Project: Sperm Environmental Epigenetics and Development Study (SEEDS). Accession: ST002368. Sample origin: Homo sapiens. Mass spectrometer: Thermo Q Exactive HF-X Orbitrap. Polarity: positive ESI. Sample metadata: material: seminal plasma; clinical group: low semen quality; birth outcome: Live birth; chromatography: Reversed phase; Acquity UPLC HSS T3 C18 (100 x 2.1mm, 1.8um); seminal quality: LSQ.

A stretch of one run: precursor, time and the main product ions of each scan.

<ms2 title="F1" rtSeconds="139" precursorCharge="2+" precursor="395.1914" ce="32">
<x>72.0808 75.0554 84.0445 84.0809 101.0712 102.0546 103.0547 106.0504 110.0715 120.0810 121.0842 129.0665 129.1025 134.0455 169.0607 181.0606 186.0881 226.0822 226.1205 239.1508 240.1351 262.1401 336.1667 337.1514 338.1528 372.1899 373.1739 390.2002 452.2330 471.2413 471.5720 476.9109 477.2455 546.2856</x>
<h>9 7 26 31 6 8 6 5 16 100 9 7 60 6 6 5 5 6 5 7 13 11 5 22 4 7 11 6 5 8 4 18 13 4</h>
</ms2>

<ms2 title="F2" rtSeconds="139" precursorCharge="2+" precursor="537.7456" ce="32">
<x>84.0445 84.0807 96.1118 98.5683 101.0710 110.0713 129.1025 157.0988 169.0624 176.4747 181.0614 185.0918 186.1239 187.1096 198.0815 199.0734 204.1333 209.0533 226.0821 227.0670 244.0920 261.1556 348.1917 355.1253 445.2391 512.2130 520.2246 520.7164 521.2095 528.7383 529.2369 529.7443 532.2714 537.7410 613.2178 703.3252</x>
<h>41 23 7 7 40 17 98 13 11 7 12 11 32 8 7 7 13 8 27 21 17 27 13 15 30 14 20 14 8 100 52 10 22 50 14 16</h>
</ms2>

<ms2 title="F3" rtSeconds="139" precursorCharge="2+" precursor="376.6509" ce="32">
<x>56.0500 70.0290 70.0654 74.0604 84.0445 84.0808 86.0967 87.0554 88.0395 101.0710 102.0552 110.0718 129.1028 130.0511 130.0869 181.0620 202.0863 227.0661 249.5983 252.0594 305.1109 319.6216 328.1220 360.6298 368.1378 369.6350 370.1320 371.1355 371.4678 376.6514 378.6427 386.2109 431.5558 443.1693 443.6693 501.2359</x>
<h>14 9 8 14 100 63 22 12 14 14 17 30 36 8 8 10 8 10 19 10 10 9 16 11 9 14 8 16 10 81 13 10 11 18 8 11</h>
</ms2>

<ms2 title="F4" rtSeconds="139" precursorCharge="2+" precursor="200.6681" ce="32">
<x>84.0446 84.0807 84.9601 85.0760 86.0967 90.0551 112.1121 129.1389 136.9315 142.1232 144.9974 154.1588 154.9413 155.0819 158.0142 158.1178 158.9761 159.0134 172.9530 183.0766 183.9129 186.9656 188.1288 205.0017</x>
<h>85 5 4 7 6 100 21 10 10 5 7 6 13 34 4 4 11 22 10 5 20 9 20 4</h>
</ms2>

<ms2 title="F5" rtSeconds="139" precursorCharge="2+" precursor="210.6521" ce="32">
<x>54.7802 70.0652 75.1310 84.0449 84.0816 86.0965 88.9530 107.7752 110.0721 112.1123 119.0015 119.0499 129.1394 143.0028 144.9601 149.9616 151.0393 156.0766 162.0917 164.1081 165.0544 183.1494 183.9133 192.9436 193.0001 194.9413 196.9209 208.0967 212.9550 227.9407 229.0018</x>
<h>13 20 14 15 21 40 19 16 17 80 20 15 33 37 17 47 15 17 39 50 33 35 29 17 19 47 43 100 27 23 74</h>
</ms2>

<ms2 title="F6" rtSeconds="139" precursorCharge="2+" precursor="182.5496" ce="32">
<x>105.9346 119.0492 123.0441 136.0758 137.0791 147.0443 149.9616 165.0548 166.0582</x>
<h>7 16 30 100 8 17 6 57 5</h>
</ms2>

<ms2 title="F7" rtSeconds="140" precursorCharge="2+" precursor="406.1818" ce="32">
<x>72.0810 84.0447 84.0810 88.0395 101.0714 102.0552 110.0715 129.1023 134.0461 151.0864 156.0270 181.0619 199.0725 226.0795 239.1512 240.1352 279.1474 283.1049 324.1661 336.1645 337.1498 339.6565 341.6613 348.6685 354.1785 372.1884 373.1706 382.1761 383.6815 388.6668 397.1772 397.6740 406.1830 435.2336 568.2697 771.3611</x>
<h>10 31 15 5 9 26 6 29 7 4 6 6 5 11 7 10 4 6 4 9 11 3 7 5 6 4 4 6 4 6 66 26 100 6 9 5</h>
</ms2>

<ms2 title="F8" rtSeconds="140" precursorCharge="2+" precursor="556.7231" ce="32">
<x>84.0439 84.0805 101.0714 110.0715 112.0880 129.1015 160.8131 195.0876 224.4760 272.1303 314.1320 326.1293 355.1335 435.1812 442.1667 443.6977 483.1953 483.6954 492.2156 528.2170 547.7144 548.2061 556.7237 629.2850</x>
<h>4 10 3 21 3 9 3 4 3 3 3 3 3 5 4 4 9 6 6 4 5 4 100 3</h>
</ms2>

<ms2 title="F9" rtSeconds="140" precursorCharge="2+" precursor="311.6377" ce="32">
<x>60.0447 72.0809 84.0447 84.0813 88.0394 101.0714 105.0665 106.0500 127.0872 129.1033 130.0510 131.0540 136.0751 137.0796 142.0873 147.0765 148.0802 152.0723 153.0411 157.0618 169.0983 175.0703 181.0603 187.1079 187.1443 188.1093 193.0842 199.0701 212.0648 215.1031 216.0989 268.0965 277.0875 285.1165 303.1316 337.1522</x>
<h>49 22 15 8 15 10 16 53 12 21 13 7 20 27 8 26 15 5 13 6 7 7 6 100 6 7 5 6 12 23 32 13 6 5 6 12</h>
</ms2>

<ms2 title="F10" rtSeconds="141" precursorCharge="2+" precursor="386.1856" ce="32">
<x>72.0810 84.0446 84.0809 88.0396 101.0711 102.0550 129.0689 129.1024 134.0450 181.0613 208.1096 209.0544 222.1234 226.0817 226.1212 239.1506 240.1343 245.1134 262.1399 265.0909 283.1022 313.1527 319.1391 336.1669 337.1510 338.1569 354.1779 355.1654 365.1472 368.6704 372.1888 373.1728 377.1801 382.1729 390.1976 546.2958</x>
<h>42 44 36 8 16 7 18 100 18 11 9 9 10 14 18 22 34 7 33 4 5 7 8 23 72 7 10 7 5 5 20 38 7 7 17 5</h>
</ms2>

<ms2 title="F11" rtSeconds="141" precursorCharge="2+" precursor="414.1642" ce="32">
<x>84.0446 84.0809 110.0708 120.0808 129.1021 205.0800 210.0714 219.0774 226.1017 227.5903 261.0879 265.6056 266.0976 274.6063 275.1010 283.1225 283.6153 329.6343 330.1285 330.6261 338.6401 339.1344 339.6305 347.1532 347.6461 348.1451 349.6418 356.6509 387.1480 387.6410 396.1540 396.6461 397.1413 405.1594 405.6555 414.1633</x>
<h>16 30 6 11 11 7 9 7 10 7 8 11 6 16 8 23 13 9 18 10 41 54 18 6 74 23 11 13 6 7 8 17 7 100 43 86</h>
</ms2>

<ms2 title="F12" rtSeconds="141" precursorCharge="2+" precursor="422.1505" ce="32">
<x>72.0811 84.0446 84.0809 101.0708 102.0552 110.0718 129.0668 129.1019 139.0874 147.0767 199.1080 262.1391 273.5912 282.6001 304.1018 312.0661 338.1142 340.1104 340.6133 346.6236 347.1191 348.6259 349.1202 355.6319 356.1185 361.6292 370.6201 382.1307 395.6268 396.1188 404.1405 404.6358 405.1291 413.1454 413.6425 422.1528</x>
<h>29 85 100 14 61 26 60 65 14 15 15 14 24 20 14 17 23 56 16 24 19 22 17 32 18 14 34 14 15 17 48 43 17 91 39 67</h>
</ms2>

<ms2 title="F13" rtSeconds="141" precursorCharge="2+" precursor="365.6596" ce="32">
<x>70.0290 70.0653 84.0444 87.0555 88.0397 99.0082 110.0710 112.0867 116.0708 150.0191 167.0455 168.0285 185.0561 185.0909 196.0622 213.0877 255.1077 272.1349 300.1063 308.6306 327.6280 336.1400 340.1249 358.1865 386.2141 387.1529 404.1906 484.2016 501.2404 502.2376 557.1983 581.1956 598.2191 616.2717</x>
<h>24 100 8 59 22 6 5 7 70 5 8 11 26 4 7 4 12 11 5 7 5 5 5 4 13 4 5 4 40 7 9 6 7 15</h>
</ms2>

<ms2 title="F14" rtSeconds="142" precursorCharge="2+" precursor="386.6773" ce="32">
<x>72.0809 84.0445 84.0809 88.0393 99.0549 101.0710 102.0553 129.0685 129.1023 130.1060 134.0450 181.0611 208.1078 209.0543 210.0878 222.1233 226.0807 226.1199 239.1507 240.1342 245.1127 262.1396 283.1051 313.1534 319.1397 336.1669 337.1510 338.1536 354.1765 355.1642 372.1880 373.1730 374.1745 382.1716 390.1982 546.2849</x>
<h>41 44 41 8 6 16 9 17 100 6 21 11 8 8 5 9 14 19 22 33 6 32 6 5 8 21 76 12 9 7 19 36 5 7 15 4</h>
</ms2>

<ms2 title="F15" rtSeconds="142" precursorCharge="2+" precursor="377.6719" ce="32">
<x>72.0809 84.0446 84.0809 87.0549 88.0396 101.0712 110.0720 129.0698 129.1024 134.0453 139.0867 181.0604 208.1109 209.0558 210.0865 222.1256 226.0804 226.1225 239.1508 240.1344 262.1403 265.0930 272.1268 304.6399 313.1500 319.1409 336.1659 337.1507 338.1526 355.1666 365.1454 368.6660 372.1869 373.1725 377.6732 390.1965</x>
<h>42 41 49 6 16 16 12 10 100 22 6 9 9 7 6 11 6 24 13 33 20 8 6 10 11 11 12 88 12 9 6 14 14 42 11 8</h>
</ms2>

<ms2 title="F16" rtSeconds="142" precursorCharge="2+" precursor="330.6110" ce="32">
<x>60.0442 70.0289 72.0809 84.0442 84.0807 87.0552 88.0394 99.0547 101.0707 127.0502 129.1025 134.0447 139.0874 145.0623 157.0985 172.0712 173.0562 209.0927 222.1209 226.1181 239.1509 240.1345 262.1393 264.0923 270.1288 273.0967 273.5988 287.0951 313.6399 330.6104 372.1867 373.1727 390.1986 489.2764 546.2950 556.2709</x>
<h>7 34 70 11 28 14 22 5 13 14 100 10 5 18 8 9 15 16 5 45 26 38 26 9 5 24 5 20 11 40 24 43 23 7 16 7</h>
</ms2>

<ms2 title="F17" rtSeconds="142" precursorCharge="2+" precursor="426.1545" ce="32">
<x>72.0815 84.0447 84.0811 110.0710 118.5603 129.0661 129.1035 201.8900 262.1323 335.1107 344.1174 390.1361 390.6271 399.1377 399.6345 408.1467 408.6458 417.1449 805.1654</x>
<h>22 43 32 64 12 29 21 13 22 19 37 41 17 100 41 51 28 17 15</h>
</ms2>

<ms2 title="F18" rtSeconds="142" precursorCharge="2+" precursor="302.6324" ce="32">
<x>72.0808 82.6139 84.0448 84.0813 88.2828 106.0504 129.1022 157.0639 175.1199 187.1080 191.0808 216.0974 217.4455 227.0845 240.1358 268.0166 268.0911 284.0482 286.0295 337.1474</x>
<h>41 12 29 36 13 14 75 12 15 100 14 27 12 40 27 12 16 65 33 37</h>
</ms2>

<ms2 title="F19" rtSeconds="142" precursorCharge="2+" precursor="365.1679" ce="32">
<x>70.0288 70.0652 84.0447 87.0554 88.0396 99.0080 110.0721 112.0869 116.0707 150.0189 167.0464 168.0303 185.0572 185.0921 196.0612 212.1059 213.0891 255.1100 272.1345 279.1038 300.1172 302.8032 327.6252 340.1222 348.6244 386.2093 387.1634 484.1937 501.2417 581.1965 582.1916 598.2329 599.2118 616.2679 626.2609</x>
<h>28 100 11 58 27 7 8 8 74 7 8 10 31 4 6 4 4 14 7 4 6 5 9 4 5 14 10 5 50 8 5 10 9 17 10</h>
</ms2>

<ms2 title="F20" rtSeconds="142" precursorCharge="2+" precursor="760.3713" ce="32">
<x>124.1953 129.1019 140.3610 278.4422 299.1393 395.7292 666.3361 738.3839 738.8731 739.3810 760.3802</x>
<h>7 58 10 8 8 9 8 100 64 25 79</h>
</ms2>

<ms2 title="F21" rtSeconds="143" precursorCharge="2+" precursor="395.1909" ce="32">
<x>72.0809 84.0445 84.0809 87.0552 88.0399 101.0710 102.0551 129.0665 129.1024 134.0446 139.0495 157.0957 181.0601 199.0714 209.0566 222.1254 226.0770 226.1210 239.1510 240.1336 245.1135 262.1404 319.1391 336.1659 337.1506 338.1505 354.1790 355.1633 365.1510 372.1869 373.1740 377.1789 377.6762 382.1739 390.1986 546.2919</x>
<h>32 56 33 5 8 14 28 9 100 18 5 6 15 6 10 10 26 14 25 39 6 37 7 21 72 7 15 7 7 23 44 7 5 7 25 19</h>
</ms2>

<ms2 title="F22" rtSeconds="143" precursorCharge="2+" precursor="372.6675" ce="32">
<x>70.0289 70.0653 84.0444 84.0805 87.0555 88.0395 102.0550 112.0870 115.0866 116.0708 120.0809 129.1026 157.0602 181.0610 185.0554 196.0610 199.0715 216.0979 226.0823 240.1364 244.0930 255.1075 272.1336 326.1230 334.6364 354.6554 355.1618 355.6421 356.1450 386.2154 404.1974 501.2420 553.1984 596.1942 630.2631 640.2604</x>
<h>7 100 8 8 34 27 14 10 6 75 9 32 6 6 5 10 11 19 9 10 8 8 8 16 8 5 6 19 9 11 5 30 5 6 8 7</h>
</ms2>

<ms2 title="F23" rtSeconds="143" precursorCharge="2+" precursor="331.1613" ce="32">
<x>70.0288 72.0809 74.0240 84.0448 84.0809 87.0555 88.0394 99.0551 101.0700 127.0506 129.1025 130.1053 134.0457 145.0610 157.0982 173.0552 209.0932 222.1234 226.1199 239.1513 240.1344 244.1291 245.1320 254.1139 262.1417 264.0943 272.1248 273.0970 287.0973 287.5986 372.1898 373.1728 374.1704 390.2000 489.2716 546.2743</x>
<h>36 66 7 11 23 8 21 5 14 11 100 5 13 16 8 15 12 6 38 23 35 5 5 5 21 7 6 14 11 7 21 37 5 19 6 8</h>
</ms2>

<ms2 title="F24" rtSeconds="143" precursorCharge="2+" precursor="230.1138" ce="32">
<x>70.0654 82.0653 84.0446 86.0970 102.0543 110.0603 111.0635 112.0866 116.0709 128.0712 132.0659 154.0614 156.5874 157.0880 157.1446 158.0932 165.5926 175.1191 185.9072 196.0620 212.1015 221.1070 221.6100 227.1041 239.1035 269.1266 286.1507 287.1462 304.1617 330.1774</x>
<h>16 27 44 5 8 100 4 9 13 31 55 5 87 11 4 7 25 52 5 5 17 14 4 5 5 5 38 6 23 12</h>
</ms2>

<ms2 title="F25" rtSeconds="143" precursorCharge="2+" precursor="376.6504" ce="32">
<x>70.0652 72.0810 84.0442 84.0808 86.0963 87.0552 88.0388 101.0708 110.0708 112.0878 116.0711 129.1025 134.0451 155.0412 196.0603 226.1256 239.1504 240.1350 252.0576 255.1074 262.1460 272.1322 304.6407 313.1530 319.6280 328.1278 337.1487 364.1651 367.0774 368.1378 368.6563 372.1869 376.6505 386.2116 501.2425 730.3060</x>
<h>8 10 15 16 5 6 4 5 8 4 4 23 4 4 4 4 4 5 16 4 4 5 4 9 5 12 5 4 4 11 5 4 100 8 14 4</h>
</ms2>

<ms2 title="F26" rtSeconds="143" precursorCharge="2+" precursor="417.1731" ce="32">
<x>72.0810 72.8931 74.3726 84.0444 84.0805 84.1544 101.4776 102.0548 110.0717 129.0652 129.1013 130.0504 147.0758 177.0288 271.6127 344.1199 363.1500 399.1381 399.6321 408.1395 417.1724 438.2065 506.5956 678.3137 764.0323 811.3542</x>
<h>11 6 5 25 15 5 6 8 39 7 9 7 25 6 6 10 7 11 10 7 100 11 7 12 6 28</h>
</ms2>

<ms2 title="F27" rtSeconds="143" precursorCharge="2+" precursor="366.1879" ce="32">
<x>70.0289 70.0653 87.0555 88.0394 99.0083 112.0874 115.0875 116.0708 150.0196 159.0757 167.0453 168.0301 185.0558 196.0630 255.1084 272.1342 300.1065 308.6282 327.6277 340.1184 386.2124 387.1703 404.1928 501.2419 502.2458 557.1996 582.1914 598.2253 599.2150 616.2645</x>
<h>25 100 56 26 6 7 7 70 6 4 9 10 25 5 14 11 4 4 7 5 14 7 4 35 12 7 4 6 6 13</h>
</ms2>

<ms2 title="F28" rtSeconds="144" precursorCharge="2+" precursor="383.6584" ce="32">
<x>59.9462 70.0655 72.0806 74.4954 86.0963 88.2318 91.6124 110.0720 128.5794 129.1034 133.1040 226.0791 252.0962 255.1074 297.0767 335.1323 337.1642 375.1478 383.6584 386.2129 744.3232</x>
<h>2 7 4 2 3 3 2 3 3 2 2 3 3 4 2 12 3 3 100 6 7</h>
</ms2>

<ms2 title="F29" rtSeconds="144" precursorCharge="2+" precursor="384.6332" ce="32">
<x>70.0288 70.0655 84.0446 84.0813 87.0550 88.0389 110.0718 116.0711 140.0809 195.0774 196.0634 206.0576 224.0341 241.0616 251.0349 252.0885 254.1245 261.5777 269.0452 269.5896 292.0701 301.6097 310.0968 311.0637 318.0933 318.6048 327.1048 327.6070 332.6103 335.6320 336.1041 353.6386 366.6259 367.1212 375.6297 376.1276</x>
<h>12 41 11 11 12 12 22 21 11 14 13 10 20 16 17 10 53 11 21 11 10 11 11 12 13 11 17 16 11 12 24 11 42 20 100 40</h>
</ms2>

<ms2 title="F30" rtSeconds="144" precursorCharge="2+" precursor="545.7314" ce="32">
<x>83.0604 84.0807 93.0451 110.0716 129.1019 164.1186 209.1402 237.1343 493.2474 540.2513 540.5761 652.2659 700.8151 733.3970 750.3416 848.4218</x>
<h>4 5 4 100 12 10 24 12 11 10 11 6 23 5 9 6</h>
</ms2>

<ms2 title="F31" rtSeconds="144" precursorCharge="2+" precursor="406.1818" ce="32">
<x>72.0810 84.0445 84.0809 88.0396 101.0716 102.0555 110.0714 129.0672 129.1020 132.9780 134.0456 181.0607 199.0702 226.0787 239.1499 240.1357 257.1587 262.1400 279.1426 319.1413 337.1544 348.6641 355.1604 373.1647 382.1684 388.6724 396.6314 397.1763 397.6725 406.1844 435.2299 536.6884 549.2702 568.2725 771.3608</x>
<h>18 39 23 8 8 38 31 8 36 5 8 12 10 9 7 13 6 8 7 7 17 9 9 7 8 8 6 60 54 100 11 7 6 12 7</h>
</ms2>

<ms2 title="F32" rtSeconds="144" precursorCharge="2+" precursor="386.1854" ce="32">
<x>72.0809 83.0607 84.0446 84.0809 88.0392 101.0714 129.0694 129.1025 134.0454 139.0505 181.0606 208.1098 209.0552 222.1261 226.0817 226.1241 227.0668 239.1510 240.1345 245.1160 262.1396 313.1529 319.1413 336.1685 337.1509 354.1791 355.1643 372.1913 373.1724 382.1751 390.1979</x>
<h>54 5 40 34 9 14 14 100 21 5 12 6 6 8 9 17 4 22 34 7 33 5 6 18 57 8 24 20 40 6 19</h>
</ms2>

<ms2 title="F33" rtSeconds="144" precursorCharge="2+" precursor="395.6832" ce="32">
<x>72.0809 84.0446 84.0808 88.0392 101.0710 102.0551 129.0654 129.0822 129.1024 134.0446 157.0977 181.0605 199.0728 209.0554 222.1225 226.0771 226.1208 227.0680 239.1497 240.1343 245.1134 257.1607 262.1395 284.0835 319.1421 336.1654 337.1519 338.1508 354.1729 355.1624 372.1902 373.1729 374.1720 383.1550 390.1983 546.2802</x>
<h>46 51 26 8 13 20 8 5 100 19 6 17 5 8 7 14 8 8 20 33 5 6 36 5 5 10 46 8 5 27 16 44 7 6 20 9</h>
</ms2>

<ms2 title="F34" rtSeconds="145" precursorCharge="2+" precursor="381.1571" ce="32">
<x>60.0449 70.0654 76.0396 84.0443 88.0393 129.0668 133.0612 145.0619 157.0624 157.0986 163.0722 185.0904 202.0834 209.0574 226.0845 227.0667 242.1177 244.0935 259.1040 260.1256 277.6145 283.1086 286.1259 321.1292 372.6682 467.1471 484.1776 502.1919</x>
<h>15 100 10 10 18 5 32 6 4 7 22 10 4 5 6 8 9 26 5 15 7 4 8 5 6 5 8 13</h>
</ms2>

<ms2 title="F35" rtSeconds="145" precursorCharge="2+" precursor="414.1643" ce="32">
<x>60.0447 84.0442 84.0810 102.0550 110.0711 120.0809 129.0665 129.1023 226.1021 226.5933 234.6160 235.1082 260.6115 266.0910 274.6092 275.1036 283.1200 283.6146 284.1082 292.6188 327.1337 330.1288 338.6417 339.1332 339.6273 347.6451 348.1402 350.1350 356.6523 357.1496 396.6431 397.1415 405.1583 405.6522 406.1397 414.1604</x>
<h>8 37 44 13 16 47 8 27 39 13 11 9 15 8 11 8 16 35 15 25 10 10 30 71 22 41 52 31 11 10 30 9 67 100 14 69</h>
</ms2>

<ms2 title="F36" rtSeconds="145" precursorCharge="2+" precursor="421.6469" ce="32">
<x>70.0294 72.0812 77.4957 84.0448 84.0811 102.0555 110.0718 112.1117 129.0670 129.1027 135.4353 155.0836 271.0278 293.1673 312.0582 335.1253 337.6230 338.1078 340.1138 346.1184 348.6266 362.1245 370.6302 404.1399 404.6365 413.1453 566.2248 716.9149 835.0691</x>
<h>33 32 17 74 100 38 76 21 42 57 16 22 22 26 17 21 20 25 37 18 30 43 31 54 36 49 20 18 21</h>
</ms2>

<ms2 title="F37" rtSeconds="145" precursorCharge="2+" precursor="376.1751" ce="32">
<x>60.0447 75.0555 84.0446 84.0809 86.0965 88.0392 101.0715 102.0555 110.0716 111.0761 129.1024 130.0508 143.1181 148.0607 166.0611 167.0933 195.0881 225.0985 251.1490 276.1552 290.1632 304.1566 350.6663 424.1898 438.8572 444.5267</x>
<h>7 5 36 22 19 5 5 10 100 5 18 4 22 6 6 8 12 7 5 6 5 4 5 7 5 5</h>
</ms2>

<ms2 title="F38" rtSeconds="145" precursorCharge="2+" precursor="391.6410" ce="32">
<x>70.0655 71.0852 84.0445 88.0395 110.0715 115.0502 129.1027 133.0609 140.0814 149.0237 167.0357 185.0544 195.0769 226.0835 227.0652 241.1385 244.0931 254.0457 254.1249 260.1250 276.5980 277.0924 281.0583 282.1059 299.0672 334.1151 336.5999 366.1208 369.1385 374.1747 374.6270 382.6354 383.1340 383.6308 391.6398 540.2015</x>
<h>53 10 23 69 16 11 26 80 12 81 11 14 11 11 16 19 27 15 41 10 16 10 11 13 23 13 13 11 11 19 25 73 32 13 100 84</h>
</ms2>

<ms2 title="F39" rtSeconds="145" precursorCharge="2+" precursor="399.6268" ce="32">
<x>70.0653 72.0806 84.0444 84.0805 87.0553 88.0394 101.0712 110.0710 116.0708 130.0505 131.0529 136.0759 147.0766 148.0803 149.0814 152.0705 196.0605 223.1081 224.1099 225.1111 226.1225 254.1230 293.5876 305.0979 314.1073 328.1006 333.6033 342.0961 342.6153 347.6090 362.6124 371.6189 390.6168 391.1194 391.6152 399.6221</x>
<h>40 17 33 18 21 20 15 39 25 59 15 17 100 48 45 26 18 28 21 34 13 27 34 15 20 17 24 32 65 14 15 23 16 32 15 55</h>
</ms2>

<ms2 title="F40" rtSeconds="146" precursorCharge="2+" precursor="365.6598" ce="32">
<x>70.0290 70.0653 71.0689 87.0554 88.0394 112.0868 116.0708 117.0747 150.0186 167.0462 168.0301 185.0562 195.0389 195.8717 196.0625 209.1049 226.1303 255.1116 272.1363 300.1144 327.6279 357.1520 369.1467 386.2122 387.1610 404.1894 501.2414 502.2378 557.1930 581.1990 582.1940 599.2183 616.2658</x>
<h>26 100 5 72 28 9 80 4 5 8 14 30 5 5 5 6 6 13 11 6 6 6 5 14 6 5 41 9 10 9 5 8 17</h>
</ms2>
